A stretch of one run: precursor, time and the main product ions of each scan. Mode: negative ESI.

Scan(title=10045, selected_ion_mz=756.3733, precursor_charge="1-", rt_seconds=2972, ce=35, mass_to_charge=[255.2623, 304.0613, 347.3377, 347.9615, 477.3405, 580.7446, 669.2945, 697.8930, 701.5264, 702.6392, 717.5427, 719.4854, 737.9907], h=[20, 526, 199, 999, 21, 22, 22, 21, 307, 96, 61, 40, 29])

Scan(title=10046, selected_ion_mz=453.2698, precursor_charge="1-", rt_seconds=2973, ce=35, mass_to_charge=[407.2494, 434.9552], h=[999, 64])

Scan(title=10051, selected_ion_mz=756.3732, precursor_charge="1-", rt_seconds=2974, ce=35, mass_to_charge=[304.0587, 347.8928, 701.5567, 702.5168, 717.3068], h=[332, 999, 167, 41, 36])

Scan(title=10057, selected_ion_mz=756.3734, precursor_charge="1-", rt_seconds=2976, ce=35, mass_to_charge=[304.1325, 347.8120, 701.4272, 702.4984, 717.2916, 737.7310], h=[327, 999, 188, 97, 58, 31])

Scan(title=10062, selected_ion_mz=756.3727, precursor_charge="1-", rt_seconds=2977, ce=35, mass_to_charge=[293.3407, 304.0834, 347.8992, 699.6141, 701.4333, 702.5704, 717.2256, 718.7473, 738.2045], h=[23, 366, 999, 28, 319, 191, 88, 61, 42])

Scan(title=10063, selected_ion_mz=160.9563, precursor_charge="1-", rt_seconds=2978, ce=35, mass_to_charge=[125.0257], h=[999])

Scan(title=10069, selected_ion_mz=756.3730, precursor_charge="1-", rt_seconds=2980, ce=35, mass_to_charge=[293.2791, 304.1422, 347.2156, 347.9709, 478.2766, 701.5176, 702.4722, 717.2798, 719.5123], h=[32, 371, 86, 999, 20, 210, 130, 46, 29])

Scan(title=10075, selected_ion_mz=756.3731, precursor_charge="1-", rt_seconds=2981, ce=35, mass_to_charge=[304.0953, 311.3403, 347.3988, 348.0254, 701.0699, 701.7405, 702.5358, 717.4393, 738.5558], h=[388, 39, 307, 999, 66, 196, 132, 28, 34])

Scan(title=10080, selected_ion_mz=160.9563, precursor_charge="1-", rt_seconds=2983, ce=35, mass_to_charge=[125.0205], h=[999])

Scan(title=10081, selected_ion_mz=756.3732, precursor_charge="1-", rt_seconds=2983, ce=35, mass_to_charge=[304.1042, 347.9603, 701.5329, 702.4286, 717.3199, 718.5042], h=[461, 999, 344, 71, 54, 26])

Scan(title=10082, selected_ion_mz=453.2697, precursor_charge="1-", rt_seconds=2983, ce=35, mass_to_charge=[407.2589, 435.0149], h=[999, 72])

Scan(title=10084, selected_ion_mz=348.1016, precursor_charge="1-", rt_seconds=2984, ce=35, mass_to_charge=[207.0914, 304.0431], h=[999, 804])

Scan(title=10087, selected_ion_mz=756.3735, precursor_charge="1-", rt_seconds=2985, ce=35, mass_to_charge=[304.1637, 346.6617, 348.0388, 701.5394, 702.5982, 717.3464, 719.4058, 737.4626], h=[485, 61, 999, 237, 87, 76, 29, 26])

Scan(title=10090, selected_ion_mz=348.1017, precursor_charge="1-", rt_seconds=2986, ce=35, mass_to_charge=[207.0484, 304.1200], h=[999, 864])

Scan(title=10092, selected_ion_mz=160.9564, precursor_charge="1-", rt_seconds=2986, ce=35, mass_to_charge=[125.0494], h=[999])

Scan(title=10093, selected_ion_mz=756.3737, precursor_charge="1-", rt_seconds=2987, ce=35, mass_to_charge=[304.0952, 347.8028, 701.6357, 702.5988, 709.1612, 717.3467, 719.3395, 738.0812], h=[303, 999, 319, 149, 21, 36, 25, 46])

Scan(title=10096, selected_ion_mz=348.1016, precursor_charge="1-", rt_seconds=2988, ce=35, mass_to_charge=[207.0583, 304.0868], h=[999, 839])

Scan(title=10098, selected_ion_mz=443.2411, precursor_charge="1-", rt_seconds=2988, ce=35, mass_to_charge=[199.1106, 215.0520, 219.2389, 221.0232, 223.0069, 241.2594, 327.0894, 381.1254, 382.2690, 387.1189, 399.3748, 407.3689, 412.8400, 425.1516], h=[37, 31, 74, 119, 86, 32, 44, 51, 130, 39, 49, 999, 46, 160])

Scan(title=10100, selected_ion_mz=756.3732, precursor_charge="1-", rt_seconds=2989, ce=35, mass_to_charge=[293.3230, 304.1727, 347.8439, 701.4434, 702.4850, 716.7827, 717.4983, 737.0764, 738.1788], h=[36, 339, 999, 166, 150, 29, 40, 24, 43])

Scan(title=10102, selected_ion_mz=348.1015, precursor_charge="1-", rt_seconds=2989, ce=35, mass_to_charge=[207.1643, 304.0696], h=[999, 825])

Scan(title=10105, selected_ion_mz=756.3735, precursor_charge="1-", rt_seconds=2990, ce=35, mass_to_charge=[304.1057, 347.3594, 348.0289, 454.2153, 701.5280, 702.6719, 717.5052, 720.4547], h=[441, 312, 999, 24, 246, 140, 85, 20])

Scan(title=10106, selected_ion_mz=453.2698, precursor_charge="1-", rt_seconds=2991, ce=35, mass_to_charge=[407.2376, 434.8957], h=[999, 62])

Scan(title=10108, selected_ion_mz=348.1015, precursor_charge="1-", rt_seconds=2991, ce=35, mass_to_charge=[207.0377, 304.0923], h=[999, 795])

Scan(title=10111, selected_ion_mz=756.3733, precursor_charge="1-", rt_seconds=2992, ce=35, mass_to_charge=[293.2534, 304.1215, 311.3394, 347.8245, 701.5310, 702.6168, 709.8884, 717.4898, 718.8736, 719.9233, 738.1313], h=[41, 556, 33, 999, 291, 156, 24, 106, 25, 22, 27])

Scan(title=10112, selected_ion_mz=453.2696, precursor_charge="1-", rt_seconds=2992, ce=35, mass_to_charge=[407.2116, 434.9519], h=[999, 59])

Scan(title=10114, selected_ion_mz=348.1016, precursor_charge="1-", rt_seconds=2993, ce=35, mass_to_charge=[207.0607, 304.0789], h=[999, 851])

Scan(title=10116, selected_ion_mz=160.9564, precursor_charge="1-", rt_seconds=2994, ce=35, mass_to_charge=[124.9633], h=[999])

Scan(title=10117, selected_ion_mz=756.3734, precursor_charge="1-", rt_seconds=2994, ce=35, mass_to_charge=[293.2090, 304.1597, 347.2947, 347.9255, 699.5043, 701.6472, 702.4653, 717.2596, 718.4073, 719.3350], h=[34, 417, 102, 999, 28, 252, 165, 104, 30, 21])

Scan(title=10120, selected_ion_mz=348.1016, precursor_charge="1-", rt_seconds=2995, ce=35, mass_to_charge=[207.0474, 304.1765], h=[999, 846])

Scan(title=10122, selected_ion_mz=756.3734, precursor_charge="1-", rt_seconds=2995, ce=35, mass_to_charge=[304.0871, 347.3024, 347.9819, 425.9328, 701.5523, 702.6961, 716.9426, 717.6188, 719.5532], h=[370, 163, 999, 20, 253, 97, 21, 46, 28])

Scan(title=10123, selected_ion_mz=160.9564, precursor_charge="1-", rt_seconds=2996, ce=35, mass_to_charge=[125.0491], h=[999])

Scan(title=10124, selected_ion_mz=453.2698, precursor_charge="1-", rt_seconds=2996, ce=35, mass_to_charge=[407.2864, 435.0580], h=[999, 51])

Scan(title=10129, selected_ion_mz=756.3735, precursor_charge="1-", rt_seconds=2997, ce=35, mass_to_charge=[293.3358, 304.0331, 347.4005, 348.0128, 699.5333, 700.7416, 701.6404, 702.7519, 717.3674], h=[61, 605, 329, 999, 34, 20, 252, 101, 76])

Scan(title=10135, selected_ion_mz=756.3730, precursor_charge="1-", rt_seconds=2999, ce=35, mass_to_charge=[293.3119, 304.1257, 347.2804, 347.8992, 699.7508, 701.5142, 702.6171, 710.3451, 717.3824, 718.3371], h=[23, 490, 160, 999, 20, 221, 128, 30, 60, 23])

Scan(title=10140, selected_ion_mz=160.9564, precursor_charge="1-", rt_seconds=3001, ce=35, mass_to_charge=[125.0232], h=[999])

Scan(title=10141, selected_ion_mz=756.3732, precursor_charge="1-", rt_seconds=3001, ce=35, mass_to_charge=[304.1201, 347.8627, 701.6652, 702.5703, 717.1672, 717.8553, 719.2729], h=[333, 999, 213, 97, 70, 28, 21])

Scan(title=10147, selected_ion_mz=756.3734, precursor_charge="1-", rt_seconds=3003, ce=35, mass_to_charge=[293.3040, 304.1250, 347.8667, 701.4539, 702.4160, 717.3846, 737.4225], h=[22, 360, 999, 253, 91, 70, 20])

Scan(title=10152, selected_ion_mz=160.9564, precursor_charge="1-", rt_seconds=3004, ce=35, mass_to_charge=[124.9889], h=[999])

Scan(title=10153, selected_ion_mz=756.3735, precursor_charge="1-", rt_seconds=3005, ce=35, mass_to_charge=[304.1024, 347.3380, 347.9826, 695.5579, 701.5166, 702.5946, 717.4595, 720.0663, 737.2907, 738.3384], h=[441, 167, 999, 23, 332, 185, 63, 20, 40, 50])

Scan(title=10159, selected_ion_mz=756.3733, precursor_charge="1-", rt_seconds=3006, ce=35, mass_to_charge=[304.1403, 330.2741, 347.8102, 701.5246, 702.5979, 717.3820, 720.2974, 738.1847], h=[538, 23, 999, 240, 84, 94, 26, 53])

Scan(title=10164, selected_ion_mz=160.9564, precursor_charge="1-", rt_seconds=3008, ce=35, mass_to_charge=[124.9669], h=[999])

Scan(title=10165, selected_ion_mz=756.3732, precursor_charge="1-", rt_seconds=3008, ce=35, mass_to_charge=[304.1089, 347.2190, 347.9522, 701.5882, 702.5787, 717.4702], h=[446, 100, 999, 297, 163, 67])

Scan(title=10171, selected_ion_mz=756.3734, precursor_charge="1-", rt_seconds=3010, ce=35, mass_to_charge=[293.3224, 304.1501, 347.3527, 347.9716, 699.6042, 701.5063, 702.5683, 711.7384, 717.3817, 719.4082, 737.5424, 738.1748], h=[20, 396, 172, 999, 23, 190, 173, 24, 53, 30, 36, 36])

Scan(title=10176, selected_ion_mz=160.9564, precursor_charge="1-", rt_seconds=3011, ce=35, mass_to_charge=[124.9803], h=[999])

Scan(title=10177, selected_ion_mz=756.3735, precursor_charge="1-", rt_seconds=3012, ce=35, mass_to_charge=[304.1965, 347.3650, 347.9883, 701.5474, 702.6473, 717.4436, 737.7525], h=[436, 104, 999, 253, 96, 74, 23])

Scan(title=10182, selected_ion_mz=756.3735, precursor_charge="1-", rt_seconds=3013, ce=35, mass_to_charge=[304.2012, 347.8656, 701.5161, 702.6063, 717.2264, 719.2150], h=[302, 999, 258, 83, 54, 28])

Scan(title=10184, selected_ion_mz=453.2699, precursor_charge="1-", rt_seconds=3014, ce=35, mass_to_charge=[407.2786, 435.0275], h=[999, 59])

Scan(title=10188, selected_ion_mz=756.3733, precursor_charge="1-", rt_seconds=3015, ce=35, mass_to_charge=[304.1586, 348.0646, 412.3983, 701.4965, 702.5458, 717.4186, 737.5811, 738.3295], h=[372, 999, 34, 278, 169, 107, 32, 43])

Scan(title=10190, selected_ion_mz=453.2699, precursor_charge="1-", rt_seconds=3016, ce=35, mass_to_charge=[407.2618, 434.8965], h=[999, 66])

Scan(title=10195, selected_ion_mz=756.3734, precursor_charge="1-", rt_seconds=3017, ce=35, mass_to_charge=[304.1311, 311.2968, 347.7905, 701.5673, 702.6068, 717.3926, 738.0523], h=[408, 22, 999, 144, 82, 30, 22])

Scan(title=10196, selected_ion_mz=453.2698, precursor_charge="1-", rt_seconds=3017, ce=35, mass_to_charge=[407.2744, 434.9845], h=[999, 61])

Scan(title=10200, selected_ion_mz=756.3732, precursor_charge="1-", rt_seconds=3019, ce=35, mass_to_charge=[293.1714, 304.0911, 347.2437, 347.9491, 701.5759, 702.6500, 717.3862, 738.0935], h=[37, 465, 147, 999, 208, 220, 46, 20])

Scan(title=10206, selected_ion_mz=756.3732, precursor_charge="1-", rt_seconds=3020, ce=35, mass_to_charge=[293.3481, 304.0951, 347.2357, 348.0052, 701.4799, 702.6120], h=[21, 455, 98, 999, 199, 150])

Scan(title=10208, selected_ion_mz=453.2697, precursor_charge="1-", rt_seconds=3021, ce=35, mass_to_charge=[407.2090, 434.9574], h=[999, 58])

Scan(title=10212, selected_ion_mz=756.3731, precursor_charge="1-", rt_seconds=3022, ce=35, mass_to_charge=[295.3264, 304.0690, 311.2967, 347.8851, 426.3983, 699.7336, 701.5995, 702.6127, 717.2741, 720.2426, 738.4222], h=[26, 413, 25, 999, 23, 32, 232, 163, 56, 41, 22])

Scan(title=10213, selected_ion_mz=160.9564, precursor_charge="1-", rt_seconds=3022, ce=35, mass_to_charge=[125.0598], h=[999])

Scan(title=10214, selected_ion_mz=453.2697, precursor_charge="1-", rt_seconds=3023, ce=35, mass_to_charge=[407.2667, 434.9629], h=[999, 63])

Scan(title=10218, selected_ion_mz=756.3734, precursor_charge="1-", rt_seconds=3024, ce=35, mass_to_charge=[304.1663, 347.3995, 348.0062, 700.7508, 701.5165, 702.7032, 717.2687], h=[430, 249, 999, 26, 300, 95, 39])

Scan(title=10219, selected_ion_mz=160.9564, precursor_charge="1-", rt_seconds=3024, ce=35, mass_to_charge=[124.9926], h=[999])

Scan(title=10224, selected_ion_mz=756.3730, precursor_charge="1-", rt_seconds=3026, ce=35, mass_to_charge=[304.1898, 347.2927, 347.9994, 701.5543, 702.5009, 716.9934, 717.7993, 719.4000], h=[456, 133, 999, 330, 185, 35, 26, 28])

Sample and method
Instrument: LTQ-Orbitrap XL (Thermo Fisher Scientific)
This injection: blank or medium control
Data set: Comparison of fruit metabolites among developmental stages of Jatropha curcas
